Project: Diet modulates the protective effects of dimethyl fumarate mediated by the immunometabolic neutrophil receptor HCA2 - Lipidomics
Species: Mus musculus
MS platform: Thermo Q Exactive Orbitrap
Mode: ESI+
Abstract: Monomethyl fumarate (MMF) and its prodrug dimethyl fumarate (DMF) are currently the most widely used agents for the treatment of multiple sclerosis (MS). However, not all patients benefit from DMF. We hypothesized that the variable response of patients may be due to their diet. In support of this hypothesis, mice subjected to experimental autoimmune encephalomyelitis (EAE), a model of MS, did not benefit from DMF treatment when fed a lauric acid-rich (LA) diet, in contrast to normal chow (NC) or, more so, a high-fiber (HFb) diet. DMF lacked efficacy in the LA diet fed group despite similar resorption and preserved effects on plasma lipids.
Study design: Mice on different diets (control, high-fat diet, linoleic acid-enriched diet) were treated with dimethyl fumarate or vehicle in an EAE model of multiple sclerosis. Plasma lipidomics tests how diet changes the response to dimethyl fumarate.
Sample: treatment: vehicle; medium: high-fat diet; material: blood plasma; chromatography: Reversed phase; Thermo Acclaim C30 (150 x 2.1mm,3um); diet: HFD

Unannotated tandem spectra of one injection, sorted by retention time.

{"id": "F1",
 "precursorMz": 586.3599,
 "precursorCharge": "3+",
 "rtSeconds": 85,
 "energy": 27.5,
 "peak_list": [[133.086,100],[995.500,29],[177.112,26],[951.483,25],[1648.246,19],[1091.201,18],[1150.112,16],[1237.481,16],[155.070,16],[133.077,15],[457.271,14],[301.710,14],[132.782,10]]}

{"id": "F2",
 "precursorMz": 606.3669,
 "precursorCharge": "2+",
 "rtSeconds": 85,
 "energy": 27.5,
 "peak_list": [[89.060,100],[133.086,66],[87.044,31],[91.952,28],[898.004,17],[177.113,14],[155.070,12],[195.124,11],[1173.601,10],[870.621,9],[943.768,9],[151.098,8],[111.045,8],[136.220,7],[287.149,7],[509.768,7],[229.705,7],[319.656,7]]}

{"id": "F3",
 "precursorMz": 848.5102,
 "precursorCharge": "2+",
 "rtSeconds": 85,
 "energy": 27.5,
 "peak_list": [[133.086,100],[1657.906,96],[1656.908,87],[177.113,31],[1658.891,15],[1655.924,12],[283.174,7],[221.138,7],[131.070,7],[155.070,7],[287.149,6],[419.226,6],[327.200,6],[175.096,5],[137.059,5],[371.228,5],[375.201,4],[243.122,4]]}

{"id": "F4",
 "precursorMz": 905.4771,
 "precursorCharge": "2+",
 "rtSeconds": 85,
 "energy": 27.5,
 "peak_list": [[1773.010,100],[1772.009,60],[905.488,59],[1774.007,10],[197.001,5],[196.890,3]]}

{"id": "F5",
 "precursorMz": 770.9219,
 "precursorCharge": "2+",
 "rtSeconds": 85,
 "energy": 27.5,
 "peak_list": [[133.086,100],[1303.694,42],[1259.665,39],[1347.717,38],[541.264,35],[453.212,30],[1391.735,29],[1215.637,28],[409.184,26],[497.237,26],[585.290,25],[365.157,23],[1171.610,22],[177.112,22],[629.314,16],[321.132,14],[933.454,12],[977.492,11]]}

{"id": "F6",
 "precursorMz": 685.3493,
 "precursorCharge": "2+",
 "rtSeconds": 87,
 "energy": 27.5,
 "peak_list": [[133.086,100],[1332.748,38],[1331.744,28],[177.113,24],[111.044,11],[155.071,10],[685.355,9],[131.071,7],[95.049,7],[137.060,7],[113.060,6],[239.149,6],[195.123,6],[283.177,6],[175.097,5],[199.097,5],[99.044,5],[331.177,4]]}

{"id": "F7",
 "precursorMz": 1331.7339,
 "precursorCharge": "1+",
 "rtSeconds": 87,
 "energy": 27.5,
 "peak_list": [[1331.744,100],[91.952,11],[147.974,4],[297.081,2],[375.038,2],[297.114,2]]}

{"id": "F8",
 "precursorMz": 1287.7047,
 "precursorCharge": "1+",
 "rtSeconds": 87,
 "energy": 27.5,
 "peak_list": [[1287.716,100],[91.953,8],[143.081,6],[1163.936,2],[290.982,2],[204.034,1],[226.102,1],[214.772,1]]}

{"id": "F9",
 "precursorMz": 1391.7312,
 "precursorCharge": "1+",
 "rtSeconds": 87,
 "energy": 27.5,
 "peak_list": [[1391.745,100],[976.100,2],[1205.411,2],[840.963,2],[326.750,2],[690.538,2],[1110.609,1],[125.081,1],[294.245,1]]}

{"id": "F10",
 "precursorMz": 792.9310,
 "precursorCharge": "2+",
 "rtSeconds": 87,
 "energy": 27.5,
 "peak_list": [[133.086,100],[1303.684,69],[1391.755,66],[541.262,61],[1347.723,60],[453.210,42],[1259.667,41],[497.236,41],[585.292,36],[1215.629,35],[409.187,33],[365.159,29],[1435.780,25],[177.113,23],[629.322,22],[1392.750,21],[321.133,20],[673.342,17]]}

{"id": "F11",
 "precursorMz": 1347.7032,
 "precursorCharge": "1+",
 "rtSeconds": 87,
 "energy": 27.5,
 "peak_list": [[1347.717,100],[300.930,2],[144.026,2],[126.930,1]]}

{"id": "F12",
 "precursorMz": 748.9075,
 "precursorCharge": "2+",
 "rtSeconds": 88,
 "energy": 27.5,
 "peak_list": [[133.086,100],[1259.663,40],[1303.690,38],[1215.638,34],[541.261,34],[1347.730,28],[365.159,25],[1171.599,24],[585.287,22],[453.211,21],[497.238,20],[177.113,20],[409.185,18],[933.464,15],[321.132,15],[629.309,12],[1083.562,12],[1127.568,11]]}

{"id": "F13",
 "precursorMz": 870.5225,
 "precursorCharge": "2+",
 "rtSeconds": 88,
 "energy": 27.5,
 "peak_list": [[133.086,100],[1701.934,35],[177.113,32],[1702.948,26],[1700.943,9],[131.070,8],[1699.940,8],[283.175,7],[175.097,7],[327.202,7],[137.060,6],[134.089,6],[199.097,5],[221.139,5],[778.594,5],[371.227,5],[868.677,5],[1046.082,5]]}

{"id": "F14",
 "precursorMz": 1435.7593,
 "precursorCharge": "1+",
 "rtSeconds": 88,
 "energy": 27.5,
 "peak_list": [[1435.770,100],[526.818,3],[237.050,2],[100.930,2]]}

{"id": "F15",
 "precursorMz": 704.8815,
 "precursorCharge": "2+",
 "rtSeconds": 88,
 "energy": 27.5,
 "peak_list": [[133.086,100],[1215.632,44],[1171.604,43],[1259.639,33],[497.240,31],[1127.577,31],[177.113,25],[541.262,24],[321.134,24],[585.284,22],[1083.549,21],[365.159,18],[137.060,18],[453.212,15],[277.107,15],[801.387,14],[131.071,12],[283.197,9]]}

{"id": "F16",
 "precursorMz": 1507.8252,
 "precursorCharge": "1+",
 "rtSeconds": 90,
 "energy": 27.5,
 "peak_list": [[1507.845,100],[1244.392,12],[336.656,9],[405.327,9],[109.289,9],[116.291,8],[105.042,7]]}

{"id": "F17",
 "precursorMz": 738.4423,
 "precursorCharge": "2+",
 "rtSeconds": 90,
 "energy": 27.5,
 "peak_list": [[133.086,100],[177.113,26],[131.071,9],[111.044,8],[155.071,8],[137.060,6],[113.060,6],[134.090,6],[327.202,6],[239.150,5],[283.176,5],[175.097,5],[199.098,5],[195.123,4],[1437.799,4],[371.228,4],[287.149,4],[243.123,4]]}

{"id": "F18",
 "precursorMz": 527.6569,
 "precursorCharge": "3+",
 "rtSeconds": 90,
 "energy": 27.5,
 "peak_list": [[968.529,100],[1297.559,92],[518.093,91],[446.026,85],[419.181,74],[433.852,70],[162.180,53],[133.024,52],[172.694,50],[172.739,47],[113.810,44],[114.466,41]]}

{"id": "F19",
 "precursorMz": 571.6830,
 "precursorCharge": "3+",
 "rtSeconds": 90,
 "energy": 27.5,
 "peak_list": [[513.225,100],[826.682,99],[629.709,96],[699.419,93],[403.010,90],[133.086,85],[346.746,79],[336.984,77],[314.732,73],[164.831,60],[152.538,55],[156.454,55],[136.138,54],[118.397,53],[138.263,53]]}

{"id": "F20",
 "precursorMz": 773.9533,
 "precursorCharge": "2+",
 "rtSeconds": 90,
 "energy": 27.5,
 "peak_list": [[133.086,100],[1508.851,71],[1509.853,71],[177.112,31],[131.070,8],[1507.849,8],[137.060,7],[243.123,7],[283.175,7],[111.044,6],[199.097,6],[452.247,6],[113.060,6],[134.089,5],[175.097,5],[331.174,5],[327.203,5],[220.308,5]]}

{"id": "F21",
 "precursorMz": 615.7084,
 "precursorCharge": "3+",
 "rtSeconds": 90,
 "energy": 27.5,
 "peak_list": [[133.086,100],[1787.927,55],[177.114,41],[751.105,38],[430.114,34],[233.655,29],[189.917,29],[198.350,25],[218.018,25],[132.129,23],[157.032,22],[157.643,22],[132.324,20]]}

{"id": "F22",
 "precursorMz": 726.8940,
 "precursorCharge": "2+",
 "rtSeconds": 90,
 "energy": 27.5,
 "peak_list": [[133.086,100],[1215.622,40],[1259.662,29],[1303.667,28],[497.237,25],[1171.607,25],[365.157,21],[453.213,20],[541.260,19],[353.037,18],[409.185,18],[1127.569,17],[133.077,17],[967.959,15],[397.099,13],[1154.149,12],[177.113,12],[392.180,11]]}

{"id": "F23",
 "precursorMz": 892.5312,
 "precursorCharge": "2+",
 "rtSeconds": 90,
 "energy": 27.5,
 "peak_list": [[133.086,100],[1745.961,64],[1744.955,61],[177.112,36],[1306.978,19],[1343.937,18],[1296.597,18],[1290.624,17],[309.480,14],[256.454,13],[338.261,12],[318.150,12],[272.329,12],[269.411,12],[247.625,12],[234.181,11],[152.018,10],[175.465,10]]}

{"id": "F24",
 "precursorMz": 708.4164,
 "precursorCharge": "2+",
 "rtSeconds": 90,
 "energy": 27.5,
 "peak_list": [[133.086,100],[177.112,26],[1377.764,11],[1376.767,10],[113.060,9],[131.070,8],[111.045,8],[155.070,8],[134.089,6],[175.097,5],[137.060,5],[239.150,5],[283.175,5],[195.123,4],[287.150,4],[243.123,4],[199.096,4],[178.116,4]]}

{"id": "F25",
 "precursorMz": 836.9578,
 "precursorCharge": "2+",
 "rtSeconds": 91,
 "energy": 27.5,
 "peak_list": [[133.086,100],[1391.751,51],[497.239,46],[1435.764,41],[541.262,35],[1438.364,33],[1477.026,33],[177.113,30],[629.320,30],[758.824,28],[368.669,27],[503.388,27],[302.419,21],[131.070,18],[159.965,18],[179.147,17],[133.498,15]]}

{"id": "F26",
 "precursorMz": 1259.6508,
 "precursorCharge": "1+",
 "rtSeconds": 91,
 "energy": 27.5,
 "peak_list": [[1259.667,100],[91.950,22],[91.955,11],[610.268,9],[280.716,8]]}

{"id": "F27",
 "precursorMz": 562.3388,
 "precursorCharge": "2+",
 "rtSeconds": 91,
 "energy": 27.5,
 "peak_list": [[91.954,100],[91.948,57],[89.060,44],[87.044,28],[78.773,27],[926.425,26],[229.688,22],[95.032,22],[154.629,21],[101.950,21],[135.706,20]]}

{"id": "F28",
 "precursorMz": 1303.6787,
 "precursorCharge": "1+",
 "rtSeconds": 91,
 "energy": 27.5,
 "peak_list": [[1303.689,100],[91.953,28],[679.278,10],[1059.215,9],[1160.609,8],[575.924,7],[594.834,7],[162.160,7]]}

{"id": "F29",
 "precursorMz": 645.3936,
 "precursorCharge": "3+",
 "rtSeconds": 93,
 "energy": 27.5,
 "peak_list": [[353.028,100],[133.086,18],[1830.069,10],[1672.586,10],[396.667,9],[166.341,6],[137.991,5],[135.885,5]]}

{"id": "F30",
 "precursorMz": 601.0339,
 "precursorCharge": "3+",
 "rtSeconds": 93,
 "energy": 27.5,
 "peak_list": [[1647.326,100],[396.995,99],[1112.145,94],[798.758,90],[1181.018,89],[1037.470,87],[835.647,84],[868.397,81],[292.995,73],[289.515,65],[284.819,63],[213.533,56],[192.179,54],[133.086,51],[124.584,46]]}

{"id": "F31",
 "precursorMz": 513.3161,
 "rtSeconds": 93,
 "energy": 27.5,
 "peak_list": [[184.074,100],[104.107,58],[185.077,24],[105.111,13],[91.952,11],[495.329,7],[289.959,5],[410.841,4],[87.101,4],[498.240,4],[197.105,4],[57.018,4],[267.243,4],[292.216,4],[245.166,4],[78.085,4],[155.121,4],[130.866,3]]}

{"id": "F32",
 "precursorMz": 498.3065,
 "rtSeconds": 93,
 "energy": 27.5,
 "peak_list": [[91.952,100],[442.118,28],[155.821,25],[155.835,25],[228.990,25],[290.344,24],[57.060,19]]}

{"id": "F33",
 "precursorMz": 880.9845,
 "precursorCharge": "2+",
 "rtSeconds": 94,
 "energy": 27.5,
 "peak_list": [[133.086,100],[978.077,44],[823.876,37],[830.580,37],[844.015,35],[344.589,34],[313.471,31],[236.706,26],[204.060,25],[180.666,25],[194.306,23]]}

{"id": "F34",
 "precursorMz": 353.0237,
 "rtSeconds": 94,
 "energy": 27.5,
 "peak_list": [[309.038,100],[265.047,62],[225.110,45],[223.132,44],[91.952,39],[183.990,36]]}

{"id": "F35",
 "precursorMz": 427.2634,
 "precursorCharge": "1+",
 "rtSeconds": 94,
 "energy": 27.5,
 "peak_list": [[427.268,100],[427.146,1]]}

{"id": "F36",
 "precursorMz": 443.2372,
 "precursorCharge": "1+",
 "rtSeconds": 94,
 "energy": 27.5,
 "peak_list": [[443.240,100],[91.951,10],[87.195,4],[61.411,3]]}

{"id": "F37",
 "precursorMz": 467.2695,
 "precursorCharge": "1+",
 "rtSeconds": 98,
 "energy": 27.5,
 "peak_list": [[467.274,100],[51.919,5],[221.111,2],[57.041,1],[140.083,1]]}

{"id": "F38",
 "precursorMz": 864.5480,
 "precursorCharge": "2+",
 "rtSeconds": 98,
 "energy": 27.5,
 "peak_list": [[133.086,100],[323.258,42],[177.112,36],[279.234,30],[1126.973,29],[712.966,29],[552.669,26],[210.867,20],[191.054,18],[150.823,15],[120.166,13]]}

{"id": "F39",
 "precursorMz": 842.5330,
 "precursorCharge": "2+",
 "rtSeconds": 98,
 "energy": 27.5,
 "peak_list": [[133.086,100],[323.259,42],[1680.269,30],[177.112,28],[596.460,21],[283.178,20],[634.689,20],[249.209,16],[177.765,16],[194.940,15],[208.554,14],[121.099,10]]}

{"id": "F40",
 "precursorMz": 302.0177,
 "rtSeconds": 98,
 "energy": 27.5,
 "peak_list": [[227.118,100],[270.124,87],[112.100,8],[158.061,7],[261.147,7]]}

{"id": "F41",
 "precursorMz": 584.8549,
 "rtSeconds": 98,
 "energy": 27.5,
 "peak_list": [[93.010,100],[57.034,87],[91.949,76],[184.074,64],[91.955,58],[320.260,38],[199.936,37],[69.070,34],[85.065,34],[83.075,30],[58.051,29]]}

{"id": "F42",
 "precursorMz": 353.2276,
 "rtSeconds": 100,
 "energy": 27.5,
 "peak_list": [[353.231,100],[91.952,1]]}

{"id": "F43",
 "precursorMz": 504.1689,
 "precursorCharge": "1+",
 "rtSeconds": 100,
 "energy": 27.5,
 "peak_list": [[267.081,100],[146.060,72],[504.175,12],[203.119,9],[179.063,9],[175.088,7],[238.100,6],[91.949,5],[298.123,5],[125.016,4],[207.059,4]]}

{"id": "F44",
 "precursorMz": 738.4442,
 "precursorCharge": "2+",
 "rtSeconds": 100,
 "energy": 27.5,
 "peak_list": [[133.086,100],[177.112,26],[155.071,9],[239.150,7],[283.175,7],[456.926,5],[232.744,5],[307.948,5],[188.200,5],[107.316,5]]}

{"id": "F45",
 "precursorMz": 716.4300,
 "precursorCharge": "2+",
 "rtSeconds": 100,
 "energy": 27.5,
 "peak_list": [[133.086,100],[177.112,30],[131.071,10],[283.174,8],[155.071,8],[113.060,8],[443.781,7],[148.194,6],[129.553,6]]}

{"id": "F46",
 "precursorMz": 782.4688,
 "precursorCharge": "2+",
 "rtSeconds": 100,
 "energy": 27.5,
 "peak_list": [[133.086,100],[177.112,38],[131.070,16],[155.070,14],[287.151,13],[283.175,13],[326.296,10],[144.454,8],[141.458,7],[124.974,7]]}

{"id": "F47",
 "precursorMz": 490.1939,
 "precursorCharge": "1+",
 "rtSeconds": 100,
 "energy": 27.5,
 "peak_list": [[91.951,100],[153.830,86],[296.983,71],[111.914,67]]}

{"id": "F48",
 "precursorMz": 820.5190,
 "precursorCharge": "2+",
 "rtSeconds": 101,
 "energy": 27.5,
 "peak_list": [[133.086,100],[177.113,33],[919.797,31],[895.292,28],[224.952,21],[139.650,17],[127.078,16]]}

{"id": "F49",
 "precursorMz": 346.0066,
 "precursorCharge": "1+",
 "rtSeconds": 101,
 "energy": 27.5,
 "peak_list": [[91.950,100],[302.031,95],[233.043,34],[232.062,32],[287.243,26],[241.906,25],[110.861,23],[85.029,23]]}

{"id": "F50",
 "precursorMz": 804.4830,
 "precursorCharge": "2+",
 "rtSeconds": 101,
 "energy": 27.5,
 "peak_list": [[133.086,100],[177.113,32],[528.383,16],[702.464,14],[294.327,12],[283.176,12],[290.607,11],[254.343,11],[206.633,10],[240.258,10],[113.060,10],[131.070,10],[172.459,9]]}

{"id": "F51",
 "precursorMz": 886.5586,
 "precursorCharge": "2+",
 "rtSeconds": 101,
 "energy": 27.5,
 "peak_list": [[133.086,100],[1231.712,45],[1260.379,41],[935.431,37],[569.839,36],[177.112,23],[154.335,22],[154.348,22],[177.097,20]]}

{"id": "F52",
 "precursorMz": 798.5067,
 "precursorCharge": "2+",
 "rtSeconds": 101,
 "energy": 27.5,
 "peak_list": [[133.086,100],[177.112,54],[642.081,33],[736.084,30],[307.388,27],[212.607,27],[301.014,23],[200.042,21],[198.277,20],[118.893,17],[114.787,17],[114.428,15],[133.091,15],[133.094,15]]}

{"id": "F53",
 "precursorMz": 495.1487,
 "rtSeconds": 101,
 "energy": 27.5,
 "peak_list": [[495.155,100],[91.949,20],[91.954,15],[122.033,10],[65.898,10],[198.805,9],[123.104,8],[52.066,7]]}

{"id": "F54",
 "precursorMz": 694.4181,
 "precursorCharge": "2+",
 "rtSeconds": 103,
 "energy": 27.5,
 "peak_list": [[133.086,100],[177.113,29],[113.060,19],[694.418,16],[349.017,13],[667.448,12],[315.820,12],[141.503,12],[573.774,11],[428.790,11],[120.137,11],[112.261,10],[169.486,10],[145.132,10],[155.977,9]]}

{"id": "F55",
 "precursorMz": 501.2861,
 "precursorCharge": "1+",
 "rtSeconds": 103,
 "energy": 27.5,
 "peak_list": [[501.291,100],[219.174,73],[283.122,58],[91.949,24],[265.113,18],[139.098,14],[91.954,14],[195.183,12],[122.073,12],[182.166,11],[181.058,11],[88.907,10]]}

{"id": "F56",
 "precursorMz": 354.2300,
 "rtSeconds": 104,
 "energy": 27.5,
 "peak_list": [[354.234,100],[91.952,3],[201.807,2],[165.020,2]]}

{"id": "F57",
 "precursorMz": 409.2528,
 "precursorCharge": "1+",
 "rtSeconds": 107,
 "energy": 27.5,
 "peak_list": [[409.257,100],[91.951,1]]}

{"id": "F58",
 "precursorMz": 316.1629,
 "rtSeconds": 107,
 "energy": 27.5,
 "peak_list": [[241.134,100],[316.166,92],[284.140,76],[91.951,9],[158.061,8],[241.110,6]]}

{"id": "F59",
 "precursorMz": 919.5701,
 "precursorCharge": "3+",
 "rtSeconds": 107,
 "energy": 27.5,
 "peak_list": [[1227.190,100],[749.646,83],[525.518,78],[345.583,74],[427.495,72],[416.420,72]]}

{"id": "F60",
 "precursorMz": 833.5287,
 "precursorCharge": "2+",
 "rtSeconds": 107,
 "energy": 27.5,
 "peak_list": [[133.086,100],[690.851,45],[216.507,44],[817.499,40],[301.799,37],[275.682,37],[270.388,36],[268.482,32],[197.060,28],[131.864,23],[114.781,20]]}

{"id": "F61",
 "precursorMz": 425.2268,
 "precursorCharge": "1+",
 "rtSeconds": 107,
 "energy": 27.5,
 "peak_list": [[425.230,100],[91.950,43],[184.075,15],[89.936,13],[378.677,12]]}

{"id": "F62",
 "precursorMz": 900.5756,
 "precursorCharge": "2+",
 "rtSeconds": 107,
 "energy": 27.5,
 "peak_list": [[133.086,100],[307.264,39],[835.042,33],[612.412,33],[1407.732,32],[841.608,32],[315.950,31],[499.426,26],[451.108,26],[444.336,26],[422.162,25],[225.577,23],[256.470,22],[282.954,22],[219.008,21],[181.600,19],[147.510,16]]}

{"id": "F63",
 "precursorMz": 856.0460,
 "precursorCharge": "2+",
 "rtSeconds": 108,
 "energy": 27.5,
 "peak_list": [[133.086,100],[307.264,45],[1410.281,36],[1117.916,28],[523.200,28],[770.287,26],[777.210,25],[552.692,25],[296.831,23],[238.862,22],[223.068,20],[177.112,20],[190.790,17],[143.734,13]]}

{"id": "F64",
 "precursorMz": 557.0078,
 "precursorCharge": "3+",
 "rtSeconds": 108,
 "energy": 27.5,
 "peak_list": [[655.990,100],[1284.413,100],[778.263,100],[523.288,98],[179.507,70]]}

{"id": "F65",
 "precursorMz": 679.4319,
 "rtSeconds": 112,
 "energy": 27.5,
 "peak_list": [[679.441,100],[91.950,23],[89.060,21],[133.087,14],[57.034,9],[549.335,9],[95.941,8],[155.060,8],[141.906,7],[80.997,6]]}

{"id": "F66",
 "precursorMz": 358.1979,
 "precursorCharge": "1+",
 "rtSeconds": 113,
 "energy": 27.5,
 "peak_list": [[91.951,100],[85.029,75],[317.055,36],[270.899,23],[122.004,18],[57.949,16]]}

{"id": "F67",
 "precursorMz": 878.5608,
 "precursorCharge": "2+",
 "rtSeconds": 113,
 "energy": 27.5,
 "peak_list": [[133.086,100],[307.265,86],[177.113,48],[1444.051,35],[479.095,26],[243.838,26],[245.337,23],[309.445,22],[242.673,21],[159.897,20],[167.447,18],[166.593,17],[127.387,15],[138.453,14]]}

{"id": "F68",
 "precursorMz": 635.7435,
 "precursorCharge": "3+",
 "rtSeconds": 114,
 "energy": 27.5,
 "peak_list": [[900.434,100],[1420.750,92],[835.823,83],[227.958,61],[248.689,60],[133.086,51],[140.771,43]]}

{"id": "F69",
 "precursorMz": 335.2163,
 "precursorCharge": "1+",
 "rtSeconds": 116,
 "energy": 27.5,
 "peak_list": [[335.220,100],[335.138,1],[335.302,1]]}

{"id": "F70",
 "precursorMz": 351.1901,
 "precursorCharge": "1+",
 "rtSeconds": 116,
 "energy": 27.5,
 "peak_list": [[91.950,100],[257.734,43],[290.729,37],[152.894,36]]}

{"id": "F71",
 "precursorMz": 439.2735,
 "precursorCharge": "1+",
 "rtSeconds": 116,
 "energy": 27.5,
 "peak_list": [[219.175,100],[221.111,30],[439.278,10]]}

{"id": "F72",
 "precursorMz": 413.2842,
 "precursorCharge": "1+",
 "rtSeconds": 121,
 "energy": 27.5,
 "peak_list": [[413.289,100],[353.028,5],[91.951,4],[305.782,2],[199.958,2],[73.939,2]]}

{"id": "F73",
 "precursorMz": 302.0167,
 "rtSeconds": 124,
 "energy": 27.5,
 "peak_list": [[112.100,100],[91.954,35],[217.030,33],[91.949,31],[69.021,24],[141.903,23],[51.067,19]]}

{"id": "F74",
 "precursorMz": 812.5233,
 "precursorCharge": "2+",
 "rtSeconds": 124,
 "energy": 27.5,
 "peak_list": [[133.086,100],[307.264,59],[840.678,40],[1107.078,35],[657.713,32],[177.112,24],[214.181,22],[170.479,22],[148.398,19],[143.017,18],[138.626,18],[127.173,17]]}
